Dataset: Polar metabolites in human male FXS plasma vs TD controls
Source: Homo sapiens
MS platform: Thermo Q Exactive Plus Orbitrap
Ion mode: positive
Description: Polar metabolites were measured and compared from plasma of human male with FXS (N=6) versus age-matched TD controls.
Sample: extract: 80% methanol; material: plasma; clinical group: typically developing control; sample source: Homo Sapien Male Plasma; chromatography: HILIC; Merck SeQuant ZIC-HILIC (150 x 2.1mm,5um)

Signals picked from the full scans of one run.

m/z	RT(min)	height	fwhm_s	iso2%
127.058	6.32	6.3e4	23	-
340.376	6.32	5.8e4	20	-
188.139	6.32	5.4e4	16	-
196.144	6.32	5.0e4	16	-
194.092	6.34	1.5e5	73	-
210.123	6.34	1.3e5	49	-
178.107	6.34	1.2e5	20	-
210.112	6.34	1.1e5	67	-
170.099	6.34	9.6e4	10	-
199.086	6.34	9.5e4	34	-
222.123	6.34	9.0e4	41	-
218.150	6.34	8.6e4	16	-
167.093	6.34	8.5e4	46	-
172.144	6.34	8.0e4	34	-
120.093	6.34	7.1e4	16	-
313.175	6.34	6.7e4	19	-
245.149	6.34	6.1e4	14	-
128.126	6.34	5.9e4	9	-
220.040	6.34	5.7e4	19	-
192.074	6.36	3.0e5	13	-
137.071	6.36	2.2e5	67	-
162.076	6.36	1.7e5	23	-
171.090	6.36	1.2e5	17	-
189.160	6.36	1.1e5	70	-
193.133	6.36	1.1e5	67	-
158.165	6.36	9.5e4	44	-
200.058	6.36	8.0e4	23	-
368.424	6.36	7.8e4	61	-
452.880	6.36	7.2e4	21	-
196.097	6.36	6.1e4	11	-
315.131	6.36	6.0e4	7	-
204.138	6.36	5.7e4	9	-
257.074	6.39	2.9e5	13	-
198.123	6.39	1.9e5	51	-
428.275	6.39	1.5e5	49	-
155.154	6.39	1.3e5	57	-
284.196	6.39	1.3e5	66	-
214.099	6.39	1.1e5	30	-
381.078	6.39	7.9e4	6	-
118.095	6.39	7.5e4	7	-
221.074	6.39	7.0e4	21	-
383.217	6.39	6.4e4	33	-
117.139	6.39	6.3e4	33	-
118.127	6.39	6.3e4	24	-
97.076	6.41	4.7e5	59	-
160.090	6.41	3.7e5	14	-
205.118	6.41	3.2e5	19	-
118.083	6.41	2.9e5	6	-
160.091	6.41	2.8e5	7	-
89.108	6.41	2.1e5	116	-
238.086	6.41	1.8e5	14	-
131.082	6.41	1.6e5	21	-
122.071	6.41	1.5e5	51	-
161.094	6.41	1.5e5	16	-
244.079	6.41	1.4e5	40	-
222.116	6.41	1.4e5	31	-
212.084	6.41	1.1e5	36	-
336.120	6.41	1.0e5	9	-
180.129	6.41	7.6e4	21	-
76.095	6.44	4.5e5	14	-
109.076	6.44	4.3e5	43	-
118.082	6.44	4.0e5	19	-
150.102	6.44	1.2e5	46	-
280.186	6.44	8.8e4	24	-
171.076	6.44	8.4e4	43	-
246.181	6.44	7.4e4	20	-
257.258	6.44	7.3e4	16	-
146.129	6.44	7.1e4	57	-
314.138	6.46	1.3e5	11	-
150.112	6.46	1.2e5	59	-
73.078	6.46	9.1e4	10	-
147.149	6.46	8.0e4	26	-
343.063	6.46	7.1e4	7	-
162.050	6.48	4.6e5	16	-
128.071	6.48	3.2e5	34	-
147.047	6.48	2.3e5	13	-
160.108	6.48	1.6e5	16	-
196.063	6.48	1.5e5	16	-
298.161	6.48	1.4e5	11	-
183.079	6.48	1.1e5	54	-
124.041	6.48	1.0e5	56	-
187.144	6.48	9.7e4	67	-
118.100	6.48	8.3e4	14	-
144.113	6.51	4.7e5	74	-
150.077	6.51	3.4e5	26	-
96.081	6.51	3.0e5	222	-
164.074	6.51	1.7e5	11	-
222.108	6.51	1.4e5	13	-
304.175	6.51	1.2e5	19	-
217.154	6.51	1.1e5	23	-
176.118	6.51	1.1e5	53	-
208.108	6.51	9.8e4	47	-
226.107	6.51	8.8e4	14	-
130.097	6.51	8.6e4	43	-
164.082	6.51	5.5e4	11	-
82.066	6.53	4.5e5	13	-
208.144	6.53	3.0e5	98	-
118.083	6.53	2.8e5	6	-
141.138	6.53	2.6e5	161	-
201.123	6.53	2.0e5	86	-
152.082	6.53	1.0e5	66	-
88.095	6.53	8.8e4	63	-
188.092	6.53	8.6e4	40	-
174.102	6.53	6.7e4	9	-
135.092	6.53	6.4e4	9	-
365.207	6.53	4.8e4	10	-
142.097	6.55	2.9e5	66	-
125.107	6.55	1.8e5	87	-
316.190	6.55	1.3e5	44	-
154.053	6.55	1.0e5	46	-
212.212	6.55	9.1e4	66	-
114.078	6.55	7.7e4	44	-
116.143	6.55	7.5e4	44	-
228.134	6.55	6.6e4	39	-
405.199	6.55	6.6e4	40	-
174.112	6.55	6.4e4	11	-
117.067	6.58	2.5e5	7	-
177.123	6.58	1.0e5	19	-
169.133	6.58	8.7e4	51	-
163.098	6.58	8.2e4	29	-
152.057	6.58	6.7e4	29	-
114.111	6.60	3.2e5	61	-
198.079	6.60	1.8e5	71	-
222.112	6.60	1.8e5	24	-
193.097	6.60	1.8e5	21	-
158.117	6.60	1.6e5	66	-
142.105	6.60	1.3e5	50	-
141.051	6.60	1.1e5	44	-
133.076	6.60	9.8e4	11	-
156.149	6.60	9.4e4	64	-
282.202	6.60	7.9e4	41	-
155.137	6.60	7.8e4	27	-
137.107	6.60	7.4e4	43	-
183.113	6.63	1.7e5	54	-
264.191	6.63	1.1e5	36	-
225.123	6.63	1.0e5	16	-
156.102	6.63	1.0e5	24	-
116.127	6.63	8.8e4	41	-
157.170	6.63	8.3e4	64	-
197.092	6.63	8.0e4	47	-
177.095	6.63	6.6e4	20	-
160.034	6.65	4.5e5	14	-
191.102	6.65	2.6e5	14	-
311.021	6.65	2.3e5	26	-
315.017	6.65	1.5e5	21	-
176.128	6.65	1.1e5	17	-
213.094	6.65	1.0e5	71	-
224.139	6.65	8.1e4	20	-
133.133	6.65	5.9e4	10	-
194.048	6.67	4.1e5	14	-
140.068	6.67	2.8e5	16	-
327.158	6.67	1.9e5	13	-
339.373	6.67	1.8e5	76	-
191.187	6.67	1.7e5	46	-
173.128	6.67	1.6e5	19	-
313.018	6.67	1.6e5	17	-
310.107	6.67	1.3e5	9	-
192.138	6.67	1.1e5	61	-
278.247	6.67	1.1e5	41	-
384.143	6.67	9.0e4	7	-
170.096	6.67	9.0e4	26	-
248.233	6.67	8.9e4	40	-
204.179	6.67	7.6e4	60	-
250.093	6.70	4.6e5	36	-
180.102	6.70	3.8e5	13	-
248.058	6.70	3.2e5	14	-
283.132	6.70	3.2e5	13	-
232.040	6.70	2.4e5	30	-
157.133	6.70	2.2e5	109	-
98.060	6.70	2.2e5	21	-
197.128	6.70	1.7e5	73	-
198.112	6.70	1.6e5	17	-
120.084	6.70	1.5e5	13	-
268.186	6.70	1.5e5	44	-
79.042	6.70	1.5e5	40	-
368.166	6.70	1.5e5	10	-
216.123	6.70	1.3e5	24	-
184.144	6.70	1.3e5	60	-
179.118	6.70	1.2e5	61	-
143.118	6.70	1.1e5	63	-
111.044	6.70	9.8e4	24	-
157.045	6.70	9.4e4	23	-
215.139	6.70	9.3e4	17	-
445.164	6.70	9.1e4	19	-
188.139	6.72	1.0e5	24	-
252.191	6.72	9.4e4	27	-
363.089	6.72	9.3e4	13	-
195.088	6.72	9.0e4	59	-
206.102	6.72	7.4e4	24	-
255.155	6.75	2.4e5	34	-
224.112	6.75	8.5e4	26	-
116.030	6.77	3.3e5	13	-
95.049	6.77	2.6e5	14	-
164.067	6.77	2.3e5	116	-
294.202	6.77	2.0e5	37	-
211.107	6.77	1.8e5	44	-
171.074	6.77	1.7e5	11	-
126.091	6.77	1.4e5	19	-
180.088	6.77	1.2e5	64	-
206.129	6.77	4.9e4	10	-
